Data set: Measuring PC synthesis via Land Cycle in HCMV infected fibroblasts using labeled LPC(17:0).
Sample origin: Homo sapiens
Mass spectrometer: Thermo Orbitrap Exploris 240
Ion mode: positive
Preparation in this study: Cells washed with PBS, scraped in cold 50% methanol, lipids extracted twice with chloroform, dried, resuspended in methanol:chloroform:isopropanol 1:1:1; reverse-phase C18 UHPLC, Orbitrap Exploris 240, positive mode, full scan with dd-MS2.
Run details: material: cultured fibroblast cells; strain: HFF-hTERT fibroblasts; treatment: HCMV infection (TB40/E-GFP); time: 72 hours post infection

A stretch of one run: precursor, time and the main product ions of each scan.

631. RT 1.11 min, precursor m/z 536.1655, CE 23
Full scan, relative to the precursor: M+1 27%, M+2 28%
88.8653   18.8
157.0971   21.6
231.8291   19.6
239.9903   18.6
278.0193   19.2
281.0517   28.3
299.0619   100.0
359.0281   25.0
415.0378   33.1
423.3506   18.5
503.1053   25.6

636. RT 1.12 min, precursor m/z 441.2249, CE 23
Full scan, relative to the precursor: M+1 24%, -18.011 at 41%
74.1934   4.0
75.2676   4.2
88.3271   4.6
97.4435   4.5
130.7441   4.0
138.4617   4.4
277.4686   4.3
350.4517   4.3
441.2246   100.0

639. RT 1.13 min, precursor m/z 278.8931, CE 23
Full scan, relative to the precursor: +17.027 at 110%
76.8934   98.1
99.0761   100.0
206.0533   90.5

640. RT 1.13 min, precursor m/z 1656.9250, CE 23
183.6144   71.3
222.7915   74.7
258.5482   76.7
265.4071   76.1
270.6265   76.5
312.0500   72.0
323.5577   66.1
383.3661   76.2
824.6176   76.4
847.3410   85.4
1468.8514   100.0

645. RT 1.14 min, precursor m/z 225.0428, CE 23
137.9283   29.5
201.8196   36.8
219.0675   33.2
225.0425   100.0

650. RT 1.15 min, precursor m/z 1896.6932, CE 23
152.8111   69.2
165.4157   69.3
177.4838   90.3
392.1793   79.0
549.5250   74.5
590.4530   69.1
751.0240   85.3
1290.0905   100.0
1442.0707   78.6
1654.6722   94.7

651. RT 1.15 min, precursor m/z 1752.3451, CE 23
151.4246   94.9
159.2988   89.6
331.7016   94.3
398.9120   87.5
813.3210   100.0
842.1021   91.3
934.1390   93.6
975.9120   89.2

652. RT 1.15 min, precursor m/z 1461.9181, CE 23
205.9216   85.4
233.8327   91.1
903.1874   87.9
999.8834   92.2
1119.7363   83.3
1219.2844   90.1
1247.4197   100.0

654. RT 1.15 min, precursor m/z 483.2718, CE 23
62.0767   86.8
70.9806   73.4
96.1255   76.3
103.8784   100.0
118.9473   75.5
138.1825   77.1
150.1850   78.3

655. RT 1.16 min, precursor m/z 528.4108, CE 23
236.8432   100.0
310.1979   90.0
426.8858   94.9
465.1501   86.4

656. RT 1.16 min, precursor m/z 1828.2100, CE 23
153.0224   69.4
167.5612   79.1
210.4238   76.8
265.8672   75.8
289.7389   72.5
319.5306   86.4
345.0514   78.8
440.7770   75.5
451.9470   71.8
540.9623   72.6
1104.0416   92.3
1750.1941   100.0

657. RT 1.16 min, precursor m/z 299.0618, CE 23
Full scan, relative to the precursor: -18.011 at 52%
56.9230   42.0
61.0161   44.2
149.8532   43.3
164.0351   42.4
231.8186   43.3
271.0013   42.8
299.0614   100.0
